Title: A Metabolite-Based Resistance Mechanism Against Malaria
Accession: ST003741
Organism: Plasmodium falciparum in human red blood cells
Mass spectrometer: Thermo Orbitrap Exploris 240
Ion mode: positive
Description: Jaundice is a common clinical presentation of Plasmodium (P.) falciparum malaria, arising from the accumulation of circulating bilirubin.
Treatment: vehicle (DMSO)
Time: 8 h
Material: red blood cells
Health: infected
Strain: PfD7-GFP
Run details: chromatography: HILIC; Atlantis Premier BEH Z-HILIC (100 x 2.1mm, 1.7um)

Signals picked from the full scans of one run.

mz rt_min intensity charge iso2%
130.1588 1.03 4.4e6 - -
240.1802 1.03 8.4e5 1 -
79.0210 1.05 5.8e5 - -
74.0963 1.08 2.5e6 - -
79.0211 1.11 1.0e7 1 -
79.0210 1.14 1.1e7 - -
182.0808 1.14 1.3e6 1 -
150.0547 1.14 8.1e5 1 -
79.0210 1.19 1.9e7 - -
79.0210 1.22 3.0e7 - -
111.0914 1.22 7.7e5 1 -
79.0211 1.25 3.3e7 - -
79.0210 1.26 3.9e7 - -
79.0210 1.29 4.8e7 1 4
79.0211 1.32 4.5e7 1 -
74.0963 1.32 3.7e6 - -
74.0963 1.34 3.4e6 - -
79.0210 1.36 4.4e7 1 -
332.3306 1.37 3.6e6 1 -
304.2993 1.37 1.5e6 1 3
300.2011 1.37 1.3e6 1 3
258.0968 1.39 2.0e6 - -
361.1388 1.39 6.1e5 1 -
239.1486 1.40 2.5e6 1 -
256.1751 1.40 9.4e5 1 -
284.2063 1.40 8.9e5 1 -
130.1588 1.42 4.3e6 1 -
79.0210 1.45 5.5e7 1 -
195.1224 1.45 4.6e6 1 -
240.1802 1.45 1.9e6 1 -
68.5758 1.45 7.8e5 - -
80.0243 1.48 1.4e6 - -
707.2387 1.48 9.9e5 - -
79.0210 1.51 6.3e7 1 26
614.1801 1.51 6.7e6 1 -
657.2021 1.51 2.4e6 1 9
68.5758 1.51 1.9e6 - -
684.1628 1.51 1.3e6 1 -
616.1754 1.52 1.1e8 1 8
68.4644 1.52 4.7e6 - -
700.1366 1.52 1.4e6 1 11
79.0210 1.54 3.7e8 1 4
694.1893 1.54 4.1e7 1 6
361.1388 1.54 6.9e6 1 -
157.0348 1.54 6.5e6 1 -
343.2948 1.54 6.3e6 - -
123.0550 1.54 4.0e6 1 -
692.1939 1.54 2.2e6 1 -
77.1326 1.54 1.7e6 - -
175.0863 1.54 1.2e6 - -
63.9975 1.54 1.2e6 - -
61.0105 1.54 1.1e6 - -
347.1230 1.54 9.5e5 - -
151.0962 1.54 9.5e5 - -
371.3260 1.54 8.0e5 - -
60.0443 1.54 6.0e5 - -
79.0210 1.56 2.9e8 1 6
80.0243 1.56 7.8e6 1 4
80.0203 1.56 2.8e6 - -
496.3388 1.56 7.4e5 - -
79.0210 1.57 1.6e8 1 11
178.1223 1.59 8.0e5 - -
74.0963 1.59 8.0e5 - -
168.0651 1.59 6.2e5 - -
80.0243 1.60 2.1e6 - -
139.0499 1.66 2.5e6 1 -
287.2324 1.68 1.1e6 1 -
79.0210 1.69 4.5e7 1 -
299.0802 1.69 1.2e6 1 6
220.1175 1.71 1.6e6 1 -
80.0244 1.71 8.0e5 - -
163.0420 1.71 6.2e5 1 -
68.4644 1.74 1.8e6 - -
168.0652 1.85 1.4e7 1 1
169.0685 1.85 1.4e6 1 -
150.0547 1.86 3.1e6 1 -
783.2333 1.86 1.2e6 1 13
81.0168 1.86 8.8e5 - -
246.1696 1.86 7.1e5 1 -
68.4644 1.88 1.6e6 - -
74.0963 1.88 1.0e6 - -
60.0442 1.88 8.9e5 - -
180.0807 1.92 1.3e6 1 5
176.0736 1.94 2.0e6 1 5
79.0210 1.95 1.5e7 1 -
180.0807 1.97 1.2e6 1 6
68.4644 2.08 1.2e6 - -
170.0809 2.26 4.3e6 1 1
79.0210 2.34 6.4e6 - -
74.0963 2.35 1.9e6 - -
232.1539 2.39 1.2e6 1 -
137.0455 2.42 1.2e6 - -
74.0963 2.43 2.1e6 1 -
79.0210 2.46 5.3e6 - -
137.0455 2.57 4.2e7 - -
79.0210 2.59 4.3e6 - -
118.1224 2.59 2.2e6 1 -
74.0963 2.60 1.1e6 - -
138.0425 2.60 7.0e5 - -
138.0488 2.62 2.7e6 1 -
118.1224 2.62 2.4e6 1 -
752.2136 2.62 1.5e6 1 13
137.0455 2.63 5.1e7 1 -
273.0839 2.63 2.8e6 1 -
181.0829 2.63 6.9e5 1 -
182.1033 2.63 5.7e5 1 -
175.0013 2.65 2.7e6 1 8
159.0274 2.65 2.6e6 1 -
295.0657 2.65 9.5e5 1 -
355.0629 2.68 7.0e5 1 5
79.0210 2.69 3.8e6 - -
134.1174 2.69 2.1e6 1 -
60.0442 2.71 9.5e5 - -
79.0210 2.80 3.3e6 - -
61.0395 2.88 1.0e6 1 -
79.0210 2.93 2.9e6 - -
202.1798 3.00 9.6e5 1 -
74.0963 3.03 1.2e6 - -
188.0702 3.06 8.1e5 1 -
247.1437 3.08 8.1e6 1 1
263.1386 3.11 1.9e6 1 -
79.0209 3.17 2.2e6 - -
74.0963 3.20 1.3e6 - -
218.1383 3.22 5.3e6 1 1
74.0963 3.31 1.2e6 - -
104.1068 3.36 1.0e6 - -
74.0963 3.39 1.3e6 - -
104.1067 3.44 1.4e7 - -
104.1068 3.45 1.9e7 - -
79.0210 3.45 1.9e6 - -
104.1068 3.51 5.4e7 - -
105.1100 3.62 5.1e6 1 -
104.1068 3.65 9.3e7 1 -
60.0443 3.67 9.7e5 - -
104.1067 3.71 9.4e7 1 -
104.1068 3.73 9.2e7 1 -
104.1068 3.76 9.5e7 1 -
60.0443 3.77 8.8e5 - -
79.0210 3.82 1.4e6 - -
104.1068 3.90 1.8e7 - -
79.0210 3.96 1.3e6 - -
74.0963 3.99 1.4e6 - -
160.1329 4.05 1.4e7 1 -
161.1362 4.07 1.3e6 1 1
74.0963 4.30 1.2e6 - -
60.0443 4.37 6.9e5 - -
90.0911 4.51 5.8e5 - -
60.0443 4.57 6.0e5 - -
132.1017 4.65 2.7e6 - -
132.1017 4.73 6.1e6 - -
224.1277 4.77 2.0e6 - -
190.0122 4.77 1.5e6 - -
120.0805 4.79 4.5e6 - -
60.0442 4.79 5.7e5 - -
160.1331 4.80 6.4e5 - -
126.1007 4.82 1.0e6 - -
174.0383 4.85 6.8e5 - -
86.0962 4.87 4.2e6 - -
190.0123 4.87 2.0e6 1 8
152.0564 4.87 1.3e6 1 -
79.0210 4.87 7.6e5 - -
172.1060 4.88 1.0e7 1 -
120.0806 4.88 4.9e6 1 -
781.2541 4.88 1.0e6 1 15
166.0860 4.90 3.7e7 1 1
132.1017 4.90 3.1e7 - -
126.1007 4.90 1.1e6 - -
86.0962 4.93 4.4e6 - -
79.0210 4.94 6.8e5 - -
224.1277 4.96 3.1e6 1 -
204.1226 4.97 3.7e7 1 1
132.1016 4.99 4.8e7 1 -
86.0962 4.99 7.0e6 - -
139.1188 5.05 4.9e6 - -
86.0963 5.07 7.2e6 1 -
92.1100 5.08 5.6e5 - -
747.2698 5.10 1.4e6 1 12
132.1017 5.13 6.8e7 1 -
86.0962 5.13 8.3e6 - -
92.1100 5.13 5.9e5 - -
139.1188 5.14 5.7e6 1 -
132.1016 5.20 5.4e7 - -
262.1645 5.27 3.5e6 - -
133.1053 5.27 1.3e6 - -
79.0210 5.27 6.4e5 - -
172.1329 5.30 5.8e5 1 -
74.0963 5.34 7.2e5 - -
144.1017 5.36 6.3e6 1 -
86.0962 5.40 3.0e6 - -
292.1320 5.40 1.1e6 - -
86.0962 5.48 4.2e6 - -
132.1017 5.51 3.2e7 - -
92.1100 5.53 5.8e5 - -
86.0962 5.54 5.4e6 - -
139.1188 5.54 4.6e6 - -
144.1016 5.56 4.9e7 - -
132.1017 5.59 4.0e7 1 -
202.1547 5.59 1.0e6 1 -
86.0962 5.60 6.3e6 1 -
221.0917 5.60 5.7e6 1 1
